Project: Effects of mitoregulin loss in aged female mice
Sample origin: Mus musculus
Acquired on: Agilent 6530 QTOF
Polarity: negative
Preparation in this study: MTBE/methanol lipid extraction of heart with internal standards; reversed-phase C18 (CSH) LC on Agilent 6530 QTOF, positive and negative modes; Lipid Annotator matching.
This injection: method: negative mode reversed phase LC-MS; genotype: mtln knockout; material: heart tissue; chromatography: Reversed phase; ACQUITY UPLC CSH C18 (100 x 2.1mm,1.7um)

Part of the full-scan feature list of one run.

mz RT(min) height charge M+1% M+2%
1602.1 8.17 7.2e2 1 100 -
581.5 8.18 1.1e5 1 32 5
880.6 8.20 4.6e4 1 46 11
788.6 8.20 5.7e3 - - -
818.6 8.20 4.6e3 1 48 15
649.5 8.21 2.3e3 1 34 -
1303.1 8.21 1.8e3 1 93 -
598.5 8.22 2.6e4 1 32 6
571.5 8.22 8.2e3 1 34 -
573.5 8.22 3.2e3 1 30 -
689.5 8.22 1.2e3 - - -
663.4 8.23 1.2e5 1 29 4
856.6 8.23 2.0e4 1 44 12
126.9 8.23 7.0e3 - - -
1279.1 8.23 1.3e3 1 84 -
1311.1 8.24 4.7e3 1 97 -
764.6 8.24 3.1e3 1 42 -
815.6 8.24 2.3e3 1 49 -
838.6 8.26 1.6e3 1 55 -
1610.1 8.26 9.5e2 1 93 -
1542.1 8.26 6.9e2 1 92 -
742.5 8.27 7.1e4 1 38 7
1586.1 8.27 7.9e2 1 95 -
1518.1 8.28 3.0e3 1 99 -
902.5 8.28 7.6e2 1 53 -
774.5 8.29 7.7e5 1 49 11
1550.1 8.29 1.7e4 1 105 -
1235.8 8.29 9.2e2 1 61 -
800.6 8.30 9.6e3 1 45 -
750.5 8.30 7.1e3 1 43 -
780.6 8.30 2.2e3 1 48 14
842.5 8.30 1.2e3 1 64 -
1580.1 8.30 1.2e3 1 99 -
804.6 8.31 2.2e4 1 45 11
868.6 8.31 4.6e3 1 48 16
894.6 8.34 9.1e2 1 60 -
678.4 8.36 1.1e3 1 40 -
596.5 8.37 2.3e3 1 36 -
628.6 8.39 9.3e2 1 39 -
840.6 8.40 1.0e3 1 57 -
710.5 8.40 7.4e2 1 52 -
814.6 8.41 7.7e2 - - -
674.5 8.42 1.2e3 1 39 -
866.6 8.42 5.9e2 1 54 -
844.6 8.43 2.8e3 1 50 16
792.6 8.44 8.0e4 1 42 9
882.6 8.48 9.4e3 1 49 13
768.6 8.48 8.1e3 1 44 10
700.5 8.49 9.9e3 1 43 10
906.6 8.49 6.3e3 1 54 18
622.5 8.49 9.1e2 1 56 -
750.5 8.53 9.8e4 1 39 8
1509.2 8.54 7.2e2 1 89 -
871.6 8.54 6.6e2 1 56 -
803.6 8.55 1.3e5 1 43 8
776.6 8.55 6.3e4 1 41 10
347.2 8.55 2.3e4 1 23 8
780.6 8.55 5.2e3 1 45 11
301.2 8.56 7.4e4 1 20 7
806.6 8.58 5.4e4 1 40 9
766.5 8.61 2.4e3 - - -
894.6 8.61 8.2e2 1 51 -
1594.2 8.61 5.9e2 1 90 -
790.5 8.65 1.2e4 1 43 -
1620.2 8.65 1.8e3 1 95 -
832.6 8.66 2.5e5 1 45 9
855.7 8.66 1.7e4 1 47 12
753.6 8.66 1.6e3 1 30 -
779.6 8.67 2.0e3 - - -
900.6 8.67 1.0e3 1 52 -
756.6 8.67 7.1e2 - - -
726.5 8.68 3.0e4 1 40 9
829.6 8.68 2.3e4 1 46 11
788.6 8.69 5.5e3 1 52 -
595.5 8.69 7.6e2 1 48 -
1005.6 8.71 9.2e2 1 62 -
794.6 8.72 8.8e3 1 44 12
818.6 8.73 6.0e3 1 48 17
858.6 8.78 7.7e3 1 51 15
610.5 8.82 3.5e4 1 33 6
718.5 8.82 4.1e3 - - -
627.5 8.82 2.9e3 1 37 11
600.5 8.82 2.4e3 1 40 -
678.5 8.82 8.5e2 1 48 -
692.4 8.84 1.1e4 1 34 8
602.5 8.84 9.6e2 1 43 -
800.6 8.89 1.3e3 1 57 -
744.6 8.91 2.4e4 1 38 -
718.5 8.95 1.1e4 1 37 8
653.5 8.95 3.0e3 1 44 10
636.6 8.97 2.0e4 1 40 9
794.6 8.97 1.9e3 1 51 16
764.5 8.97 8.3e2 1 42 -
875.7 8.98 1.5e3 1 56 -
849.7 8.99 6.5e2 - - -
817.6 9.00 2.9e4 1 44 10
770.6 9.00 1.7e3 1 49 -
846.6 9.06 2.0e3 1 51 17
688.6 9.08 1.2e3 1 48 -
802.6 9.12 8.2e4 1 45 12
843.7 9.12 7.3e3 1 49 14
828.6 9.12 3.6e3 1 51 -
609.6 9.13 4.5e5 1 38 6
626.5 9.13 1.0e4 1 37 -
778.6 9.13 4.9e3 1 44 -
870.6 9.13 8.4e2 1 53 -
1367.1 9.13 6.5e2 1 81 -
691.5 9.14 6.9e4 1 32 5
599.5 9.14 5.4e3 1 37 -
601.5 9.14 2.0e3 1 46 -
126.9 9.16 3.1e3 - - -
677.5 9.16 1.7e3 1 41 -
702.5 9.27 2.4e3 1 43 12
641.5 9.27 7.5e2 1 48 -
624.6 9.29 4.4e3 1 40 -
706.5 9.29 3.6e3 1 38 10
738.5 9.30 1.6e3 1 36 -
656.6 9.32 1.4e3 1 46 -
728.6 9.36 4.7e3 1 48 -
925.7 9.36 8.9e2 1 60 -
857.7 9.38 1.1e5 1 44 10
778.6 9.39 2.1e4 1 45 11
805.6 9.39 3.5e3 - - -
732.5 9.39 1.0e3 1 47 -
1644.3 9.40 9.5e2 1 113 -
650.6 9.42 5.3e3 1 40 10
1618.3 9.42 9.3e2 1 92 -
831.7 9.43 1.7e5 1 45 9
899.6 9.44 1.2e3 1 48 -
860.6 9.46 4.1e3 1 46 15
781.6 9.53 1.1e3 1 26 -
754.6 9.55 3.6e3 1 45 -
585.3 9.55 3.5e3 1 48 25
623.6 9.58 5.9e2 1 64 -
689.5 9.59 1.0e3 1 57 -
596.6 9.64 6.2e2 1 53 -
687.5 9.65 6.8e2 1 43 -
756.6 9.66 6.6e2 1 50 -
630.5 9.71 1.5e3 1 37 -
854.7 9.71 1.4e3 1 68 22
638.6 9.72 4.3e4 1 37 8
628.5 9.72 4.3e3 1 36 -
706.6 9.72 1.1e3 - - -
720.5 9.74 3.1e4 1 35 7
655.6 9.74 4.6e3 1 45 -
126.9 9.75 3.2e3 - - -
834.7 9.75 7.8e2 1 29 -
622.6 9.75 6.3e2 - - -
828.7 9.76 3.0e3 1 51 -
910.6 9.76 8.6e2 1 46 -
772.5 9.78 1.2e4 1 40 -
707.6 9.80 2.1e3 1 44 14
680.6 9.80 1.9e3 - - -
758.6 9.80 6.3e2 - - -
527.4 9.81 6.9e4 1 30 5
871.7 9.81 8.7e2 1 57 -
690.6 9.82 2.8e4 1 43 10
681.6 9.82 2.7e3 1 64 22
664.6 9.84 5.1e4 1 37 8
913.7 9.84 9.7e2 1 54 -
845.7 9.85 4.6e4 1 44 10
732.6 9.87 7.7e2 1 50 -
746.5 9.88 9.4e3 1 45 -
861.4 9.91 5.9e2 - - -
811.6 9.93 6.4e2 1 68 -
722.5 10.00 2.9e3 1 41 10
640.6 10.01 6.6e3 1 35 -
654.6 10.01 4.7e3 1 40 -
627.6 10.01 3.3e3 1 40 -
629.6 10.01 1.3e3 - - -
705.6 10.01 1.1e3 1 45 -
637.6 10.02 8.7e4 1 35 6
630.6 10.02 9.4e2 - - -
719.5 10.03 4.4e4 1 35 7
710.6 10.10 7.9e2 1 40 -
730.6 10.11 8.5e2 1 44 -
652.6 10.14 8.0e3 1 40 -
642.6 10.14 1.1e3 1 46 -
734.5 10.15 8.8e3 1 39 10
669.6 10.15 1.4e3 - - -
766.5 10.16 2.4e3 1 42 -
842.7 10.16 1.0e3 1 66 -
756.6 10.16 6.5e2 1 54 -
684.6 10.17 1.4e3 1 43 -
704.6 10.23 8.2e2 1 53 -
859.7 10.26 6.6e4 1 47 10
927.7 10.26 1.3e3 1 51 -
678.6 10.27 2.9e4 1 41 8
695.6 10.27 2.1e3 1 51 15
668.6 10.27 1.8e3 - - -
670.6 10.27 8.3e2 1 43 -
746.6 10.28 6.9e2 - - -
691.5 10.36 6.1e2 1 70 -
760.5 10.38 1.1e4 1 39 -
749.6 10.38 2.1e3 - - -
833.6 10.38 8.4e2 - - -
888.7 10.38 7.0e2 - - -
720.5 10.38 6.2e2 - - -
790.5 10.39 1.2e4 1 42 16
762.5 10.39 3.7e3 1 38 -
